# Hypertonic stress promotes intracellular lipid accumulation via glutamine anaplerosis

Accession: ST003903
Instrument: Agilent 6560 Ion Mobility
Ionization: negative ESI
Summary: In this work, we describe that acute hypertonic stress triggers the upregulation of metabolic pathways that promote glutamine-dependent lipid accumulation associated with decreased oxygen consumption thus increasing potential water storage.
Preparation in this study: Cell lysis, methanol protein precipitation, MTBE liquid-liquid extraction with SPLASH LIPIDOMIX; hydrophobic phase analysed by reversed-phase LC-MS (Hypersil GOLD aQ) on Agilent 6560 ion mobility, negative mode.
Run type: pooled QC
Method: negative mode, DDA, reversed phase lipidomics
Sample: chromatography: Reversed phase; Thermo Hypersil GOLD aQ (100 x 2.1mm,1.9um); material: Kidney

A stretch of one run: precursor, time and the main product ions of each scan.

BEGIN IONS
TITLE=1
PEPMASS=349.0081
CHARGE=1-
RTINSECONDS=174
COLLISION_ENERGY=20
106.853 5
135.828 18
140.994 50
142.994 31
149.003 100
192.864 6
198.236 5
208.790 6
213.849 5
214.984 4
216.138 5
216.261 5
224.997 33
227.130 60
248.965 39
260.828 25
264.989 19
281.924 7
305.904 7
309.375 4
339.224 5
END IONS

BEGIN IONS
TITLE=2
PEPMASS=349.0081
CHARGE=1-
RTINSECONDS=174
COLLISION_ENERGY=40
128.996 100
129.050 5
188.061 9
190.991 56
196.810 6
213.011 47
214.058 7
234.975 23
236.072 6
246.031 5
248.973 50
249.967 4
275.840 18
286.227 74
322.158 72
340.917 4
END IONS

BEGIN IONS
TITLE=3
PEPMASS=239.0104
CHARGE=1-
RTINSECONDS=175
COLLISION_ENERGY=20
109.086 9
110.119 10
125.002 100
139.047 11
142.035 20
142.122 16
155.049 29
158.138 14
170.857 17
181.008 61
186.895 9
193.135 16
194.156 14
200.972 24
207.952 14
216.209 9
219.257 19
222.740 12
225.175 22
225.217 9
226.738 59
227.854 17
END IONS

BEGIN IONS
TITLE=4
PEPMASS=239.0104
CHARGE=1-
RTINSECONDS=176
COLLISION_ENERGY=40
101.951 6
110.883 12
128.029 10
139.946 13
143.006 8
160.146 7
163.926 16
168.988 100
169.048 7
181.216 15
183.187 11
184.050 56
188.806 9
190.904 7
193.114 28
203.082 7
205.921 80
209.925 8
210.244 7
214.898 9
225.212 12
228.139 15
END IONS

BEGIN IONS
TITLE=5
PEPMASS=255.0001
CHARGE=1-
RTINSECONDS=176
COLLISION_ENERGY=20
108.021 11
112.997 5
127.137 4
127.946 4
134.977 7
163.988 16
173.819 5
192.946 8
194.988 100
195.033 5
214.852 6
231.739 11
END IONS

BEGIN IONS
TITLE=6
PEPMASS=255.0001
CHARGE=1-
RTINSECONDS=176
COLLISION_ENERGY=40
120.923 7
140.992 55
144.946 4
156.116 5
156.802 5
162.053 7
164.006 6
165.152 15
194.988 100
195.043 4
195.054 4
200.180 5
204.114 5
204.991 74
205.029 5
205.039 6
230.090 17
238.035 5
250.149 5
END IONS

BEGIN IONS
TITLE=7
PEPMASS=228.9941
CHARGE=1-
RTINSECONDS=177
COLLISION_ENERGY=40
117.081 16
119.070 100
119.110 6
128.143 20
136.935 9
137.962 12
142.881 52
144.026 8
148.149 8
155.140 8
155.872 30
165.054 9
166.899 21
176.797 8
182.237 10
182.839 21
183.818 8
196.186 10
196.917 7
198.168 8
209.791 15
227.152 7
END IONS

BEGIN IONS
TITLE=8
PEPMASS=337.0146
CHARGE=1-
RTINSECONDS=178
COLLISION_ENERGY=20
137.021 43
137.946 6
140.933 6
144.056 33
149.094 7
166.991 31
179.930 8
190.996 100
206.096 8
228.986 39
232.986 48
258.040 6
266.984 38
276.863 25
280.991 5
281.849 7
291.870 15
303.309 91
308.177 6
308.998 32
322.848 12
328.704 9
END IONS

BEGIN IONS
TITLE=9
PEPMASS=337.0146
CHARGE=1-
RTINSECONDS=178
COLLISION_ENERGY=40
104.125 46
128.978 7
161.003 100
161.041 6
180.991 42
186.848 7
187.804 4
219.968 4
220.117 4
228.858 39
241.941 4
261.318 9
265.139 8
268.980 23
END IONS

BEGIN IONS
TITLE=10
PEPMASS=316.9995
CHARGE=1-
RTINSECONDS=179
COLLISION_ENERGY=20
111.925 9
118.856 7
125.890 7
127.129 20
139.839 6
146.124 6
163.908 7
165.863 7
168.051 7
168.890 8
173.000 5
176.993 100
187.880 15
190.017 9
192.093 9
195.199 8
253.083 6
258.079 7
258.979 6
263.040 7
296.007 8
306.963 5
END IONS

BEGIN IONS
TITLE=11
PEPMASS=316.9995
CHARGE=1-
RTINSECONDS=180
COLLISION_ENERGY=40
108.023 52
116.993 100
131.050 10
131.144 23
137.913 6
140.994 75
146.025 98
164.980 33
178.997 51
204.989 6
218.275 6
263.836 20
271.051 8
278.195 7
283.298 6
289.878 11
291.057 6
291.853 5
299.703 6
303.204 7
303.852 9
314.838 10
END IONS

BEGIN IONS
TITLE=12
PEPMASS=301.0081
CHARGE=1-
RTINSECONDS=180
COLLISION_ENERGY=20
116.992 95
121.931 8
133.146 16
145.910 8
148.919 8
154.029 8
156.990 30
163.201 5
167.009 44
170.085 7
171.006 53
171.031 11
173.173 6
196.998 100
200.075 6
208.810 10
209.005 39
230.822 9
240.980 68
241.012 7
247.254 8
272.754 5
END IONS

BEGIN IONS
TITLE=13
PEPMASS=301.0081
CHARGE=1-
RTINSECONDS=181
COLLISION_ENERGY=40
116.996 100
148.810 4
152.992 24
166.991 45
167.820 37
186.121 5
226.230 9
244.115 7
258.137 39
END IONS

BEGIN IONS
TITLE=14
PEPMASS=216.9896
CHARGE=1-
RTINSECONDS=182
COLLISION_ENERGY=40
116.994 100
117.861 5
117.922 4
119.943 6
148.996 5
163.094 6
192.218 7
END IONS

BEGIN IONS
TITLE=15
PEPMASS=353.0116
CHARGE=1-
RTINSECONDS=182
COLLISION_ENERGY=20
102.106 28
108.078 12
114.024 7
132.837 7
162.819 7
214.791 10
222.998 67
223.016 17
225.786 7
228.768 8
228.986 12
248.995 100
249.736 9
250.992 33
255.200 26
265.129 30
265.939 26
275.961 8
282.979 54
283.040 8
318.863 9
346.324 14
END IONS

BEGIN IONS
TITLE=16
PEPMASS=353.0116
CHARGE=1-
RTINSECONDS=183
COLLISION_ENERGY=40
112.069 6
120.982 100
126.992 5
131.051 95
132.990 99
141.127 6
142.002 8
144.989 54
153.865 5
178.127 7
203.018 5
205.059 5
234.984 42
238.020 5
238.257 9
255.305 7
258.174 6
265.136 6
266.190 5
269.023 6
275.932 6
329.086 5
END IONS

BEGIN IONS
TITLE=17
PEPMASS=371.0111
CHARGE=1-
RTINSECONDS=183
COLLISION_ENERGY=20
116.992 90
128.005 6
149.001 19
195.228 5
202.994 84
213.138 12
213.988 72
216.987 40
226.996 100
237.190 5
238.133 6
246.795 6
246.981 87
262.004 6
266.043 11
271.000 31
286.906 34
288.258 6
290.986 49
308.164 17
337.843 5
342.717 6
END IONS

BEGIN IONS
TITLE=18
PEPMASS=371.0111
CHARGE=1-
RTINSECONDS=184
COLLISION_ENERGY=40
103.852 10
107.112 8
113.935 9
116.995 100
141.869 9
161.003 91
177.899 11
178.995 76
179.078 8
194.102 17
196.025 5
214.190 5
234.041 5
262.990 38
263.982 19
275.071 13
280.741 7
280.982 60
306.872 9
310.721 8
357.358 6
359.728 7
END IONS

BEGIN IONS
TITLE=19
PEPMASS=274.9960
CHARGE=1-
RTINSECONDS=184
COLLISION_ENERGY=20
108.959 5
124.063 4
126.910 4
144.992 6
157.893 4
170.991 100
171.017 8
171.042 6
183.913 6
184.848 15
200.841 8
202.063 8
207.987 7
211.102 12
216.061 5
218.069 4
219.077 11
228.979 6
231.174 53
249.857 8
250.154 6
254.980 44
END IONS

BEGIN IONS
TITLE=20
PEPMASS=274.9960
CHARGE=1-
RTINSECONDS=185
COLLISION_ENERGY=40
108.061 9
111.143 6
115.963 6
117.922 8
126.878 7
129.864 8
139.991 6
140.931 8
148.132 6
164.902 6
178.986 27
220.938 6
233.850 8
243.800 10
247.998 6
248.036 6
255.228 11
258.952 9
263.159 7
265.810 6
266.185 6
266.924 100
END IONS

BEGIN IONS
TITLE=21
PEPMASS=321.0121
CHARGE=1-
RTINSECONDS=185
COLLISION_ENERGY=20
109.010 65
116.946 6
119.904 5
120.923 4
151.913 5
175.906 4
178.994 57
185.051 5
199.163 4
200.052 4
208.810 4
210.931 6
212.117 4
216.988 69
223.897 5
240.986 100
244.800 5
254.969 28
277.917 5
293.876 4
END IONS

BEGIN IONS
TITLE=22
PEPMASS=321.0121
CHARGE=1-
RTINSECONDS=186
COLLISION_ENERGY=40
102.995 42
107.876 8
120.961 6
129.837 7
138.105 6
140.993 60
147.962 8
154.003 72
165.047 65
166.995 100
167.160 6
180.212 7
185.202 8
202.993 54
207.807 12
208.139 6
230.243 29
246.121 9
256.275 15
277.690 17
295.781 7
304.829 7
END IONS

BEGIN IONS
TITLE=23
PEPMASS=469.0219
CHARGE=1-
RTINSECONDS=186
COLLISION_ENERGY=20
118.993 79
126.097 10
142.844 10
150.857 20
175.016 65
200.997 24
229.195 9
231.007 45
244.979 76
255.006 54
264.990 30
278.980 100
282.999 98
294.998 63
316.979 23
318.981 84
319.018 12
320.994 68
325.009 43
337.741 10
389.945 9
402.992 49
END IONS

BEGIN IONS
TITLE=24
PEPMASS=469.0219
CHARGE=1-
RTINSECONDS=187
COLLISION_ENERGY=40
160.177 5
190.987 54
206.775 4
206.984 7
209.000 100
218.780 19
225.996 61
254.993 37
256.986 56
284.991 32
285.297 11
292.981 42
308.069 11
326.980 11
328.962 5
334.706 10
382.946 5
386.425 40
399.887 6
404.074 63
433.436 28
449.533 4
END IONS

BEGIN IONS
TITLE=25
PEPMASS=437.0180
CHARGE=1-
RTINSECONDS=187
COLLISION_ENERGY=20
100.099 7
125.999 65
186.979 14
207.006 43
222.984 53
245.894 7
277.009 56
286.179 6
293.000 47
303.267 17
315.059 100
330.022 6
336.996 12
339.161 39
345.064 27
354.018 36
368.352 8
384.002 6
396.411 7
399.769 10
417.017 64
417.063 7
END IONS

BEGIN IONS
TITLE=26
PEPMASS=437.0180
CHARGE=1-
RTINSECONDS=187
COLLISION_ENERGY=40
118.991 40
130.027 7
146.897 53
146.928 8
153.813 6
165.032 8
167.008 52
200.994 59
225.995 44
245.905 6
253.045 77
268.003 49
268.892 8
284.995 100
286.032 6
288.992 38
300.203 5
361.954 6
363.238 44
377.057 11
387.327 7
397.083 7
END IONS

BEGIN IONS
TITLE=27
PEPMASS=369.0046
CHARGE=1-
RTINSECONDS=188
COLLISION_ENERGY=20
140.008 7
174.994 47
178.794 21
196.035 31
196.981 51
197.020 54
200.925 24
208.981 57
226.995 38
241.036 38
244.978 86
261.756 8
263.992 34
264.991 39
274.715 6
279.275 6
288.990 30
289.008 30
304.980 100
313.848 15
328.981 52
348.800 7
END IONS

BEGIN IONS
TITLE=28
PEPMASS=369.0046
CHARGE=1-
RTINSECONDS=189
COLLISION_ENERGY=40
116.996 79
117.036 5
127.094 6
172.983 100
175.846 8
184.998 44
192.990 12
201.804 6
202.989 25
209.182 5
216.987 61
217.049 5
220.236 7
235.277 5
251.165 12
268.197 6
277.224 11
280.351 6
322.750 4
342.382 5
344.322 5
354.040 4
END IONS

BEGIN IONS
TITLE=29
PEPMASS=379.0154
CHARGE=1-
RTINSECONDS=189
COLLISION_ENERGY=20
178.893 9
185.884 6
196.986 79
199.035 100
232.989 17
233.085 8
241.266 6
269.000 73
278.996 7
283.913 11
289.730 12
290.180 6
295.048 43
299.049 50
338.997 48
342.711 8
346.396 5
356.429 5
357.726 9
359.010 23
369.794 6
376.005 8
END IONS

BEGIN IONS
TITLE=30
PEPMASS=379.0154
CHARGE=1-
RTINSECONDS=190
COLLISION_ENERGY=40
108.951 7
109.075 8
121.065 17
130.118 5
131.163 10
161.818 5
166.069 6
195.006 100
219.177 8
221.005 25
230.956 13
255.322 9
271.148 5
304.247 5
310.992 48
312.882 7
314.064 12
315.094 5
322.299 6
326.017 8
352.289 6
353.151 11
END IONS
